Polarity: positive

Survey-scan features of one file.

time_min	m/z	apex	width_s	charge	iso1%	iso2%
0.28	158.963	8.5e1	18	-	-	-
0.36	130.969	4.7e1	11	-	-	-
0.52	158.964	7.9e1	13	-	-	-
0.68	146.166	5.0e1	4	-	-	-
0.70	223.988	4.3e2	3	-	-	-
0.70	111.010	3.0e2	5	-	-	-
0.70	200.974	2.3e2	4	-	-	-
0.70	638.881	1.4e2	3	-	-	-
0.70	382.932	1.4e2	3	-	-	-
0.70	669.846	1.3e2	4	-	-	-
0.70	128.021	1.2e2	5	-	-	-
0.70	114.990	1.1e2	5	-	-	-
0.70	670.838	1.1e2	3	-	-	-
0.70	639.889	1.1e2	3	-	-	-
0.70	672.837	9.6e1	4	-	-	-
0.70	299.901	8.7e1	4	-	-	-
0.70	383.935	8.1e1	4	-	-	-
0.70	270.947	6.9e1	3	-	-	-
0.70	269.952	5.4e1	3	-	-	-
0.71	110.001	7.6e2	2	-	-	-
0.71	112.007	3.0e2	4	-	-	-
0.71	182.963	2.8e2	4	-	-	-
0.71	254.943	2.7e2	4	-	-	-
0.71	225.989	1.6e2	4	-	-	-
0.71	640.885	1.5e2	3	-	-	-
0.71	413.880	1.4e2	4	-	-	-
0.71	151.037	1.3e2	4	-	-	-
0.71	384.933	8.7e1	4	-	-	-
0.71	231.929	8.0e1	3	-	-	-
0.71	526.902	4.7e1	3	-	-	-
0.72	213.916	2.0e2	4	-	-	-
0.72	224.992	1.4e2	4	-	-	-
0.72	112.969	1.0e2	4	-	-	-
0.72	184.964	8.7e1	4	-	-	-
0.72	444.833	7.8e1	3	-	-	-
0.72	202.976	7.6e1	4	-	-	-
0.72	100.026	6.1e1	4	-	-	-
0.73	140.963	3.0e2	5	-	-	-
0.73	255.944	7.7e1	4	-	-	-
0.73	214.914	6.5e1	3	-	-	-
0.77	526.758	3.3e2	3	-	-	-
0.77	794.613	2.0e2	3	-	-	-
0.77	610.719	1.1e2	3	-	-	-
0.77	778.638	1.0e2	3	-	-	-
0.77	1216.439	1.0e2	3	-	-	-
0.77	358.843	6.7e1	3	-	-	-
0.77	190.913	6.4e1	2	-	-	-
0.77	714.650	5.8e1	3	-	-	-
0.78	710.655	2.3e2	3	-	-	-
0.78	528.757	1.4e2	3	-	-	-
0.78	444.795	8.0e1	3	-	-	-
0.78	1296.390	5.2e1	3	-	-	-
0.79	290.846	2.9e3	3	-	-	-
0.79	292.848	1.0e3	4	-	-	-
0.79	716.615	3.6e2	2	-	-	-
0.79	632.651	3.5e2	2	-	-	-
0.79	464.729	2.3e2	2	-	-	-
0.79	124.924	2.0e2	3	-	-	-
0.79	968.502	1.9e2	2	-	-	-
0.79	886.532	1.6e2	2	-	-	-
0.79	1046.491	1.4e2	3	1	58	-
0.79	291.853	1.3e2	3	-	-	-
0.79	462.773	1.2e2	3	-	-	-
0.79	1042.479	8.8e1	3	-	-	-
0.79	952.524	8.0e1	3	-	-	-
0.79	1120.451	7.1e1	2	-	-	-
0.79	1137.436	6.9e1	4	-	-	-
0.79	1114.488	6.4e1	4	-	-	-
0.79	1378.334	5.5e1	2	-	-	-
0.79	1169.434	5.5e1	3	-	-	-
0.79	1041.500	4.7e1	3	-	-	-
0.79	542.729	1.4e3	4	-	-	-
0.79	458.769	1.1e3	3	1	6	44
0.79	122.923	9.8e2	3	-	-	-
0.79	544.729	8.1e2	3	-	-	-
0.79	208.886	5.9e2	3	-	-	-
0.79	374.811	1.9e2	3	-	-	-
0.79	878.580	1.7e2	3	-	-	-
0.79	796.608	1.6e2	3	-	-	-
0.79	294.847	1.5e2	3	-	-	-
0.79	1125.459	6.0e1	3	-	-	-
0.79	210.885	5.4e1	3	-	-	-
0.79	448.750	5.1e1	5	-	-	-
0.81	222.992	4.7e2	2	-	-	-
0.82	185.033	7.7e2	2	-	-	-
0.82	222.029	1.0e2	3	-	-	-
0.83	174.894	1.6e2	3	-	-	-
0.83	175.122	9.8e1	3	-	-	-
0.83	105.113	6.5e1	3	-	-	-
0.83	582.695	6.3e1	2	-	-	-
0.84	147.076	4.5e2	4	-	-	-
0.84	104.104	4.5e2	3	-	-	-
0.84	258.109	8.8e1	4	-	-	-
0.84	305.138	7.8e1	3	-	-	-
0.85	130.047	5.1e2	4	-	-	-
0.85	186.020	1.1e2	3	-	-	-
0.85	131.053	5.0e1	3	-	-	-
0.85	148.057	6.3e2	3	-	-	-
0.85	104.070	1.6e2	2	-	-	-
0.85	102.055	1.4e2	3	-	-	-
